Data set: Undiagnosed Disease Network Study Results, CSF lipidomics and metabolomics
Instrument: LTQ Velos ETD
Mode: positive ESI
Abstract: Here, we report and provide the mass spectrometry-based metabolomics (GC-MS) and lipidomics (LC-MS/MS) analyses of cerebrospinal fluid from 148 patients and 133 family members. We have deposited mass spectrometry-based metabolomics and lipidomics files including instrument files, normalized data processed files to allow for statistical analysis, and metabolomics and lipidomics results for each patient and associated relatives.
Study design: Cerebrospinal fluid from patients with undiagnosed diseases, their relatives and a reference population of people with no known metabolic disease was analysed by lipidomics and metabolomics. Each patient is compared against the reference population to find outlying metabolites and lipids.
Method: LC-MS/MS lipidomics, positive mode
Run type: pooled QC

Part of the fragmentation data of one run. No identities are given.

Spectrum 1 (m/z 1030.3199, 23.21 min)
237.088:6
238.068:3
239.050:3
979.430:9
980.476:52
981.341:100

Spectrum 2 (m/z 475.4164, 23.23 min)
155.097:2
167.064:2
289.178:2
303.088:3
419.346:100
457.403:3

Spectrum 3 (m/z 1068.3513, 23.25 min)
504.288:11
608.472:18
689.514:13
763.654:13
785.808:69
787.752:51
788.658:48
789.730:49
813.279:43
814.550:19
817.371:22
835.890:28
967.220:13
985.593:15
986.240:17
994.527:19
1011.098:23
1012.930:27
1014.773:100
1016.777:15
1038.240:20
1053.049:67

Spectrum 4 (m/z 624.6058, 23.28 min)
186.170:9
342.102:9
367.434:8
368.352:7
415.077:9
424.325:21
428.930:9
436.486:7
487.574:8
503.377:14
508.516:8
539.344:13
564.411:50
565.599:10
566.576:24
567.239:10
568.399:52
588.393:13
594.500:9
606.630:100
607.556:18
615.865:88

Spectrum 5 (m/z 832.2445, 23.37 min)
147.067:8
149.046:30
167.056:3
207.033:5
221.086:46
225.044:17
239.096:14
267.000:10
281.053:47
285.011:20
295.105:2
299.063:31
326.968:6
341.020:26
344.978:7
355.072:100
359.030:19
400.987:12
415.039:24
418.998:4
429.091:7
489.058:2

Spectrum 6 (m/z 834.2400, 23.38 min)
147.066:17
149.046:53
221.085:72
222.087:17
225.044:22
239.096:20
281.053:59
282.053:22
283.050:24
285.011:28
299.063:39
300.064:16
301.061:18
341.019:28
343.017:20
355.072:100
356.072:52
357.069:73
359.031:20
361.028:14
415.038:18
417.037:24

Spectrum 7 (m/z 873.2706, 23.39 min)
411.422:65
448.495:33
483.652:45
496.226:88
508.326:36
569.535:22
571.448:28
621.261:48
695.999:20
707.305:15
717.215:24
727.602:36
740.598:40
770.403:70
813.771:29
814.846:100
815.765:28
837.453:32
838.541:20
839.841:24
855.783:92
864.266:36

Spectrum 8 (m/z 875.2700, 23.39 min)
430.118:14
432.378:60
451.392:9
481.344:31
483.281:17
509.729:44
513.079:22
621.525:24
639.422:18
656.485:24
815.564:100
828.832:16
839.581:22
856.887:29
857.954:22

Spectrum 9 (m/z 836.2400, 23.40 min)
149.045:54
151.042:14
221.085:63
222.086:23
223.082:34
225.045:20
281.052:40
282.052:22
283.050:46
285.011:18
287.008:17
299.063:28
300.064:16
301.061:31
343.017:21
355.072:52
356.072:47
357.069:100
358.069:35
359.065:26
361.028:17
417.036:20

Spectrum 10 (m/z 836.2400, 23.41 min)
267.039:8
269.110:7
281.052:15
282.119:12
283.071:15
284.099:6
285.022:5
301.152:5
343.060:5
355.098:45
356.102:41
357.102:100
358.094:39
359.073:29
430.134:6
431.140:14
433.086:5
505.148:16
506.162:10
507.123:13
581.230:6
819.165:18

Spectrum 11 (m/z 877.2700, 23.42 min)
307.155:17
455.717:18
479.354:14
505.339:11
535.087:41
547.111:16
551.266:14
575.352:23
665.021:21
680.911:13
689.361:18
694.618:27
755.310:16
789.249:16
790.043:21
813.535:12
817.179:100
818.615:15
819.327:15
850.777:31
859.777:35
860.793:11

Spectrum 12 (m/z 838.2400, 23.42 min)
281.038:9
282.029:8
283.041:22
284.062:12
285.055:13
355.131:26
356.123:41
357.096:100
358.075:71
359.071:75
360.084:22
361.069:11
431.098:9
432.102:10
433.179:12
505.171:9
506.185:13
507.238:18
508.212:9
778.741:49
779.722:20
821.278:14

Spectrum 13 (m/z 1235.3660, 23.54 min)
586.108:39
901.906:28
957.319:21
1085.882:31
1086.972:36
1098.132:63
1120.084:35
1135.415:38
1151.067:25
1151.865:47
1176.947:35
1180.928:33
1182.122:25
1186.647:43
1187.391:100
1191.360:30
1200.007:22
1201.160:55
1204.641:26
1218.109:72
1218.843:43
1224.683:38

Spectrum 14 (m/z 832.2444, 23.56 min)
147.066:9
149.046:29
167.056:3
184.074:3
207.033:5
221.085:47
225.044:15
239.096:14
267.000:10
281.052:49
285.011:20
295.104:3
299.063:32
326.967:5
341.019:25
344.978:6
355.072:100
359.030:18
400.987:13
415.039:25
418.998:3
429.090:6

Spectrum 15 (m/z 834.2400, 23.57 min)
149.046:41
184.074:100
221.085:54
223.081:12
225.044:15
239.096:15
281.052:45
282.054:13
283.050:14
285.011:17
299.064:29
301.060:12
341.020:19
343.017:14
355.071:86
356.073:33
357.070:54
359.030:12
361.029:9
415.038:16
416.041:11
417.035:17

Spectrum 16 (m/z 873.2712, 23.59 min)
310.318:9
589.069:8
613.261:7
631.402:8
634.604:8
651.889:8
652.739:25
745.760:9
788.234:9
796.704:74
797.809:28
812.952:24
813.739:69
814.806:100
815.852:17
826.857:9
829.711:10
837.716:11
843.164:8
854.816:19
855.782:31
856.730:12

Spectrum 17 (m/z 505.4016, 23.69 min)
239.106:7
253.182:12
283.164:7
311.370:7
391.838:6
405.140:6
407.339:18
417.376:9
428.348:6
443.462:8
444.472:9
445.234:20
446.176:7
447.188:18
461.293:6
463.042:8
469.334:9
470.255:6
487.387:55
488.298:29
496.307:10
497.173:100

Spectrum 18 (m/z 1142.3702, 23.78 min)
285.169:48
482.200:35
517.305:27
529.101:27
553.244:25
686.596:40
860.247:34
885.151:33
916.983:55
917.647:26
984.695:29
994.922:29
1012.718:38
1058.924:39
1074.457:28
1077.845:57
1083.789:51
1085.944:78
1088.842:27
1092.675:40
1113.545:39
1126.615:100

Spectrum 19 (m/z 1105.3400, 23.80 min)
1054.524:3
1056.214:100

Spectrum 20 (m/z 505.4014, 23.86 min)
222.172:9
277.081:8
283.246:11
345.079:8
347.264:10
386.145:7
387.304:8
391.321:11
417.267:16
431.243:8
445.262:53
446.354:13
447.317:36
448.016:8
449.318:10
461.233:8
464.323:11
470.015:9
487.324:91
488.231:59
496.884:100
497.544:40

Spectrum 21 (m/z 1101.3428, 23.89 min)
237.068:2
238.077:3
757.649:2
818.594:2
831.393:4
1052.636:23
1053.418:100
1084.043:5

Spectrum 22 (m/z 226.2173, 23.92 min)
72.090:7
100.120:100
141.095:52
150.115:22
166.101:74
167.154:66
168.216:20
169.217:7
180.205:5
184.073:10
185.004:3
208.179:17
209.176:13

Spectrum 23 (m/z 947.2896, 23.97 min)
128.929:85
149.072:77
179.898:79
184.075:99
223.079:72
315.683:79
366.786:68
396.700:72
609.062:85
638.780:84
646.540:100
661.377:67
700.935:69
722.390:86
832.144:73

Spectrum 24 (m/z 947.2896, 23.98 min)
645.742:16
663.671:13
690.559:21
709.626:14
710.936:13
797.755:23
816.470:14
831.671:16
862.588:19
873.903:12
875.983:12
886.797:17
887.668:59
889.148:22
890.007:11
903.712:19
911.736:38
927.846:36
929.599:100
930.919:60
931.662:29
938.755:19

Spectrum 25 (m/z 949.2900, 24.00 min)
268.062:20
353.193:13
469.401:6
587.256:10
608.958:6
636.539:23
683.304:12
693.400:24
702.356:47
711.871:14
732.548:23
799.749:43
848.481:9
862.671:17
886.406:13
888.923:18
891.277:10
918.865:11
930.950:100
931.874:55
932.843:13
936.868:6

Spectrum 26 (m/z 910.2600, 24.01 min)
149.045:81
221.085:91
222.086:37
223.082:48
225.044:46
239.096:27
281.052:47
282.053:27
283.049:45
299.063:35
341.018:47
342.020:48
343.017:72
344.018:28
355.072:67
356.072:54
357.069:100
358.070:35
359.033:43
360.030:34
361.028:54
431.089:27

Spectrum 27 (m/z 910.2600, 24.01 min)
267.086:6
281.076:6
282.174:6
283.173:8
341.021:11
342.039:12
343.039:15
344.091:5
355.100:30
356.101:28
357.105:47
358.090:13
359.137:13
429.135:43
430.152:47
431.127:100
432.108:48
433.128:35
505.130:7
506.173:5
892.563:6
893.342:16

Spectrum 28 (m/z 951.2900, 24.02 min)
354.112:34
393.196:38
413.376:26
425.128:32
551.851:23
581.297:100
591.302:29
596.203:26
624.379:20
748.894:51
818.713:19
821.974:39
863.101:21
864.276:31
866.112:30
888.745:90
890.962:33
891.908:24
916.642:19
920.621:24
932.601:35
933.893:25

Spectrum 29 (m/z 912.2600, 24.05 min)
897.196:100

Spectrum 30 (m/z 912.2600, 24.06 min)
281.999:8
283.046:13
340.999:9
341.991:8
343.020:22
343.989:15
345.025:13
355.086:22
356.098:25
357.033:52
358.046:37
359.027:33
360.023:12
429.071:25
430.078:44
431.072:100
432.066:83
433.071:88
434.058:37
435.074:16
894.222:14
895.193:22

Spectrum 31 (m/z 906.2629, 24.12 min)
147.066:14
149.046:45
167.056:6
207.034:12
221.085:73
225.044:40
239.096:22
267.001:15
281.053:51
285.011:27
295.105:4
299.063:38
326.968:7
341.019:84
344.977:7
355.072:100
359.030:64
400.987:19
415.039:22
418.998:6
429.090:32
475.005:5

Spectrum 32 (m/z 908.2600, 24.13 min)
147.066:19
149.046:67
221.085:100
222.086:20
225.044:48
239.096:28
267.000:20
281.052:59
282.052:20
285.011:37
299.063:35
341.019:88
342.019:35
343.017:44
355.071:86
356.072:38
357.070:48
359.030:61
360.032:19
361.028:30
429.090:21
431.090:21

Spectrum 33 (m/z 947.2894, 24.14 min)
533.344:11
647.695:21
671.448:11
673.407:14
690.689:19
719.275:16
776.690:12
796.897:16
819.622:11
838.202:17
847.581:11
862.393:19
870.883:11
886.842:13
888.570:18
889.586:37
903.790:25
911.406:21
926.782:13
929.056:100
929.876:25
930.643:19

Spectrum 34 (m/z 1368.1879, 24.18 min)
1248.239:14
1335.635:28
1336.237:100
1337.034:3
1352.015:22

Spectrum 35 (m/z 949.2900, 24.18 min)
551.892:9
636.504:9
675.420:9
690.496:10
727.439:9
761.989:9
764.659:9
799.750:11
837.937:15
838.697:10
864.982:12
866.876:12
887.137:13
889.710:31
891.718:16
912.254:12
913.814:29
931.192:21
931.840:100
932.835:67
938.618:9
940.473:17

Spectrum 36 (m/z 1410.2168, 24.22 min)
651.496:4
701.904:5
907.672:8
945.179:9
1063.006:7
1087.040:10
1109.922:6
1129.068:7
1187.744:5
1233.254:5
1235.308:16
1236.113:5
1261.703:7
1323.167:50
1331.941:6
1350.349:8
1353.860:5
1373.783:5
1380.762:9
1393.401:8
1402.667:4
1410.206:100

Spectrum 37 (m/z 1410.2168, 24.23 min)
599.040:70
623.922:50
759.774:54
799.274:34
877.232:32
1062.723:34
1111.076:33
1160.352:60
1233.964:62
1247.696:38
1271.628:61
1275.960:66
1279.912:51
1289.973:68
1321.310:56
1322.235:96
1325.664:71
1350.858:96
1352.608:40
1357.371:67
1359.971:62
1383.776:100

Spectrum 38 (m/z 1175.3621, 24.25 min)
96.943:6
171.038:6
176.057:6
237.080:100
238.081:22
239.078:14
273.050:7
324.856:6
348.876:7
361.163:7
420.348:6
694.262:6
854.366:6
923.686:6

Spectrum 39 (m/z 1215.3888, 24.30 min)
370.099:7
519.389:14
553.398:13
586.590:16
617.319:11
635.599:47
949.252:10
959.835:16
997.186:12
1054.355:20
1131.444:100
1134.181:19
1136.895:9
1142.522:10
1145.090:6
1156.985:44
1173.889:7
1177.155:12
1180.404:20

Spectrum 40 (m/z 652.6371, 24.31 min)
297.261:5
311.342:2
351.400:1
368.436:3
399.371:1
474.962:1
486.251:2
496.917:1
502.845:2
512.677:2
517.087:2
551.206:1
591.568:1
592.468:3
593.342:2
594.585:5
617.455:2
633.941:2
635.074:22
635.706:2
644.359:2
652.647:100

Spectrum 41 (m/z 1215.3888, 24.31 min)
517.239:42
547.281:58
787.355:27
852.732:19
867.763:29
941.760:47
947.533:24
1017.944:28
1065.194:66
1065.915:44
1094.848:51
1114.784:23
1129.112:22
1130.045:79
1155.914:47
1157.119:21
1158.595:49
1166.328:28
1177.982:49
1179.723:72
1197.489:100
1198.147:81

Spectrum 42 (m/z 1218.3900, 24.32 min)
562.783:27
592.314:24
872.554:25
884.563:22
933.941:20
1051.125:22
1052.838:20
1057.002:20
1068.283:22
1112.812:22
1114.322:27
1115.291:42
1117.712:23
1133.144:38
1157.771:46
1158.746:100
1159.667:49
1167.073:28
1172.659:26
1179.911:62
1182.361:22
1210.129:22

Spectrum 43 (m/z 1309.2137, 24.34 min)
1101.184:3
1115.158:3
1188.556:7
1189.282:18
1276.569:24
1277.209:100
1277.870:4
1292.600:6
1293.243:20

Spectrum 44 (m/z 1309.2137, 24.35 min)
1114.170:3
1187.380:4
1188.106:19
1274.643:2
1276.046:100
1291.250:4
1292.137:20

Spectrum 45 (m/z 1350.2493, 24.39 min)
534.821:23
716.724:14
849.381:28
864.719:8
875.453:28
1032.478:12
1048.884:11
1066.130:13
1071.073:34
1165.169:28
1228.350:17
1249.828:11
1262.995:11
1264.808:20
1275.482:15
1277.300:34
1289.066:23
1289.896:24
1291.485:12
1319.043:25
1321.196:38
1333.685:100

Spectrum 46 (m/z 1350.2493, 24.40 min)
953.672:39
1020.684:100
1048.715:24
1050.778:36
1097.854:33
1118.932:32
1131.301:32
1174.233:26
1217.818:41
1250.199:27
1262.188:65
1264.966:68
1265.614:47
1273.679:27
1287.730:49
1292.022:77
1299.304:61
1300.940:33
1315.044:24
1332.116:94
1332.866:38
1347.958:54

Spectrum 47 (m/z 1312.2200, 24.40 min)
1102.089:3
1103.163:4
1117.242:3
1189.285:3
1190.271:7
1191.189:35
1278.427:22
1279.217:100
1280.214:2
1294.530:8
1295.282:42

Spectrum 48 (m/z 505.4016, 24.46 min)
147.067:25
149.046:100
151.043:19
212.799:14
252.077:14
281.053:51
283.049:56
283.230:12
299.063:29
301.061:37
319.051:16
328.963:17
345.970:14
346.974:30
367.256:12
404.320:14
417.039:55
417.317:15
465.239:15

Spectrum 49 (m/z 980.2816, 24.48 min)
147.066:18
149.046:69
167.056:8
207.033:16
221.085:89
225.044:51
239.096:23
267.000:14
281.053:100
285.011:28
295.105:5
299.063:66
326.967:12
341.019:92
344.978:15
355.072:85
359.031:64
400.987:17
415.039:44
418.997:5
429.091:23
475.006:7

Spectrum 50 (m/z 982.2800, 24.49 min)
147.067:22
149.046:87
221.086:98
222.086:20
225.044:56
239.096:31
281.053:100
282.053:28
283.050:22
285.011:29
299.063:60
300.064:22
341.020:79
342.020:33
343.018:30
355.072:66
356.072:31
357.070:30
359.031:51
360.031:22
361.028:20
415.039:30

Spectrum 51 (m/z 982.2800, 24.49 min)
266.985:9
281.062:70
282.060:31
283.039:20
299.032:19
300.049:8
341.020:28
342.021:14
343.015:9
355.062:52
356.087:28
357.059:18
359.033:7
415.006:6
429.093:100
430.097:67
431.074:50
503.077:76
504.120:62
505.106:49
964.187:16
965.203:19

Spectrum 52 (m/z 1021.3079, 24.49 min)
352.324:51
413.919:88
423.024:32
637.260:37
663.750:48
723.773:34
739.630:25
775.628:55
820.842:86
871.258:29
901.673:38
936.017:81
947.110:62
958.087:34
960.512:94
961.625:47
975.994:66
976.788:40
989.129:45
990.592:100
992.960:26
1002.838:38

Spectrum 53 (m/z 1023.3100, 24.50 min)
355.101:38
502.296:51
543.158:38
589.443:100
695.434:40
815.162:39
822.298:28
840.733:29
865.065:33
927.128:20
930.730:62
937.949:35
946.923:27
954.840:23
963.393:100
965.633:66
967.430:84
977.553:25
984.583:56
986.296:48
995.121:91
1006.236:26

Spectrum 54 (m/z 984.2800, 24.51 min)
147.066:32
149.046:100
221.085:93
222.086:29
223.082:35
225.044:55
281.053:74
282.053:46
283.050:57
299.063:55
300.064:32
301.061:38
341.019:59
342.019:38
343.017:54
355.072:44
356.073:41
357.069:49
359.032:33
360.031:26
361.028:39
417.037:33

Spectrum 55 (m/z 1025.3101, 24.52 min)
239.222:30
551.323:68
603.214:46
630.294:49
638.634:32
649.577:24
670.248:36
681.858:52
723.550:15
803.508:43
826.098:49
863.939:66
874.941:57
892.907:25
902.870:29
936.773:23
964.159:25
965.170:100
965.771:42
967.213:35
968.248:19
992.820:61

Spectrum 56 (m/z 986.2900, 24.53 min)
281.040:7
282.086:6
283.061:10
284.023:4
343.041:4
355.090:4
356.093:5
357.088:7
358.095:5
359.077:3
429.120:6
430.105:9
431.119:17
432.113:14
433.088:9
504.177:6
505.145:12
506.143:12
507.130:11
508.106:5
968.151:8
986.301:100

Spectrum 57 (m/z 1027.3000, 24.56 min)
281.137:26
340.985:39
355.100:83
356.296:49
429.193:82
430.233:22
447.264:16
503.116:16
564.118:21
643.252:19
727.943:20
819.167:21
967.133:65
967.777:36
968.799:18
971.672:24
977.536:23
983.107:20
997.941:100
1008.814:23
1009.820:53
1012.166:23

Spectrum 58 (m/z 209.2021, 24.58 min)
138.121:2
139.172:12
149.015:15
152.154:14
153.163:7
166.170:3
167.163:14
173.142:1
181.126:1
191.147:19
192.201:12
193.088:2
209.205:100

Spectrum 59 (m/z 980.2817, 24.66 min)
147.066:15
149.046:68
167.056:8
207.033:14
209.013:5
221.085:81
225.044:48
239.096:25
267.000:13
281.053:100
285.011:28
295.104:4
299.063:60
326.967:10
341.020:86
344.978:15
355.072:80
359.031:64
400.986:15
415.039:41
429.091:20
475.006:9

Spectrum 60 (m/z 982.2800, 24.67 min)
147.066:27
149.046:81
207.034:16
221.085:97
225.044:53
239.096:27
281.053:100
282.053:29
283.049:23
285.011:23
299.063:60
341.020:66
342.020:32
343.017:33
355.072:73
356.072:30
357.070:33
359.030:60
360.031:22
361.029:24
415.038:28
417.036:21

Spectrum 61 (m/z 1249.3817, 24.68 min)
161.839:4
180.974:4
223.066:10
237.080:100
238.083:15
239.078:12
247.762:4
445.701:4
471.401:4
550.694:4
781.010:5
868.076:4

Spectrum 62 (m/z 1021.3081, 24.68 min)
466.309:32
519.391:47
532.000:39
635.614:40
660.477:40
701.694:38
706.182:27
755.346:34
781.751:36
873.256:30
905.828:60
936.581:34
946.176:28
957.914:57
959.928:33
962.600:28
963.907:73
965.026:34
985.304:57
1003.668:100
1004.514:89
1005.576:26

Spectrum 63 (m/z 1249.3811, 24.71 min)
978.290:4
1128.218:3
1198.456:2
1199.607:31
1200.323:100
1216.097:12
1232.052:4
